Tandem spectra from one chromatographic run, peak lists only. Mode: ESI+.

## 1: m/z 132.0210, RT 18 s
| mass/charge | rel. int. (%) |
| ----- | ----- |
| 58.0655 | 99 |
| 59.0733 | 100 |

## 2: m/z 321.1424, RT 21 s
| mass/charge | rel. int. (%) |
| ----- | ----- |
| 190.0471 | 6 |
| 208.0583 | 78 |
| 226.0690 | 12 |
| 226.0924 | 7 |
| 234.0738 | 5 |
| 244.1024 | 6 |
| 321.1425 | 100 |

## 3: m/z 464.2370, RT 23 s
| mass/charge | rel. int. (%) |
| ----- | ----- |
| 80.9479 | 6 |
| 208.0585 | 9 |
| 220.0587 | 14 |
| 301.1153 | 6 |
| 321.1425 | 38 |
| 327.0957 | 6 |
| 333.1424 | 100 |

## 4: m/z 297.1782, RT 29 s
| mass/charge | rel. int. (%) |
| ----- | ----- |
| 154.0837 | 60 |
| 166.0837 | 100 |
| 275.4474 | 5 |
| 297.1800 | 13 |

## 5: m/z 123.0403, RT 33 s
| mass/charge | rel. int. (%) |
| ----- | ----- |
| 58.9981 | 5 |
| 72.9374 | 21 |
| 77.0085 | 6 |
| 82.0139 | 12 |
| 90.9477 | 15 |
| 95.0493 | 5 |
| 100.0243 | 100 |
| 108.9582 | 6 |
| 118.0349 | 41 |

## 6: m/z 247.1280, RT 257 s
| mass/charge | rel. int. (%) |
| ----- | ----- |
| 124.0869 | 100 |
| 247.1277 | 38 |

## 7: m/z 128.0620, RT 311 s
| mass/charge | rel. int. (%) |
| ----- | ----- |
| 83.0856 | 9 |
| 85.0070 | 16 |
| 86.9557 | 9 |
| 106.8545 | 7 |
| 128.0620 | 100 |

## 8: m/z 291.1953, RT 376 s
| mass/charge | rel. int. (%) |
| ----- | ----- |
| 67.0545 | 17 |
| 79.0543 | 22 |
| 81.0700 | 28 |
| 91.0544 | 27 |
| 93.0699 | 35 |
| 95.0854 | 47 |
| 105.0701 | 28 |
| 107.0855 | 26 |
| 117.0698 | 18 |
| 119.0853 | 45 |
| 121.1012 | 26 |
| 123.1168 | 17 |
| 131.0854 | 25 |
| 133.1010 | 53 |
| 135.1167 | 37 |
| 143.0853 | 17 |
| 145.1010 | 21 |
| 147.1168 | 16 |
| 157.1008 | 18 |
| 161.1324 | 46 |
| 171.1170 | 19 |
| 173.1320 | 24 |
| 175.1480 | 100 |
| 189.1640 | 34 |
| 213.1638 | 68 |
| 227.1793 | 20 |
| 273.1844 | 52 |
| 291.1920 | 88 |

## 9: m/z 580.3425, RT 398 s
| mass/charge | rel. int. (%) |
| ----- | ----- |
| 53.9916 | 5 |
| 100.9773 | 5 |
| 104.1070 | 21 |
| 354.2715 | 6 |
| 453.2822 | 100 |
| 512.3516 | 12 |

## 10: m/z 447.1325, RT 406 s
| mass/charge | rel. int. (%) |
| ----- | ----- |
| 60.0348 | 4 |
| 66.9024 | 5 |
| 67.0408 | 4 |
| 90.8600 | 5 |
| 177.1107 | 6 |
| 209.0009 | 5 |
| 337.9319 | 5 |
| 365.2081 | 13 |
| 399.2687 | 9 |
| 447.1331 | 100 |

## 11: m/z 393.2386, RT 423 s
| mass/charge | rel. int. (%) |
| ----- | ----- |
| 62.9821 | 7 |
| 72.0455 | 3 |
| 201.0863 | 3 |
| 221.9085 | 3 |
| 295.3180 | 5 |
| 375.2284 | 6 |
| 375.2893 | 13 |
| 393.2375 | 100 |

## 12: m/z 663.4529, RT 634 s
| mass/charge | rel. int. (%) |
| ----- | ----- |
| 57.0704 | 34 |
| 60.0468 | 5 |
| 80.0553 | 6 |
| 81.8856 | 7 |
| 282.2829 | 7 |
| 327.0773 | 40 |
| 383.1402 | 58 |
| 439.2035 | 90 |
| 495.2659 | 100 |
| 551.3309 | 34 |
| 607.3978 | 10 |

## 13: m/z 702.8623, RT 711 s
| mass/charge | rel. int. (%) |
| ----- | ----- |
| 90.9765 | 48 |
| 158.9640 | 61 |
| 226.9513 | 100 |
| 294.9399 | 5 |
| 362.9255 | 15 |

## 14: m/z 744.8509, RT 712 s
| mass/charge | rel. int. (%) |
| ----- | ----- |
| 64.9777 | 51 |
| 90.9767 | 4 |
| 158.9641 | 6 |
| 200.9520 | 100 |
| 226.9512 | 6 |
| 336.9266 | 19 |
| 368.7955 | 4 |
| 527.0995 | 5 |

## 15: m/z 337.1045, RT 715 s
| mass/charge | rel. int. (%) |
| ----- | ----- |
| 64.9777 | 100 |
| 200.9522 | 14 |
| 337.1035 | 27 |

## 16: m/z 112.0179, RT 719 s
| mass/charge | rel. int. (%) |
| ----- | ----- |
| 70.9420 | 100 |
| 88.9523 | 71 |
| 89.0019 | 58 |
| 98.0072 | 26 |
| 106.9628 | 19 |

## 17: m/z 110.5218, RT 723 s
| mass/charge | rel. int. (%) |
| ----- | ----- |
| 72.9373 | 5 |
| 77.9989 | 17 |
| 87.0041 | 100 |
| 88.0042 | 15 |
| 90.9476 | 4 |
| 96.0092 | 6 |
| 97.0094 | 6 |

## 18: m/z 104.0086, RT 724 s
| mass/charge | rel. int. (%) |
| ----- | ----- |
| 60.9868 | 5 |
| 62.9294 | 51 |
| 78.9972 | 15 |
| 97.0076 | 100 |
| 99.0032 | 7 |

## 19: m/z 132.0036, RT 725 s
| mass/charge | rel. int. (%) |
| ----- | ----- |
| 62.9294 | 31 |
| 72.9373 | 100 |
| 88.0042 | 34 |
| 89.0019 | 14 |
| 90.9032 | 34 |
| 90.9477 | 74 |
| 97.0094 | 19 |
| 98.0072 | 6 |
| 99.0032 | 17 |
| 108.9140 | 5 |
| 108.9582 | 21 |
| 113.9636 | 69 |
| 115.9639 | 8 |
| 121.9661 | 26 |
| 122.0191 | 41 |

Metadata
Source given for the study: environmental samples
MS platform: Q Exactive
Method: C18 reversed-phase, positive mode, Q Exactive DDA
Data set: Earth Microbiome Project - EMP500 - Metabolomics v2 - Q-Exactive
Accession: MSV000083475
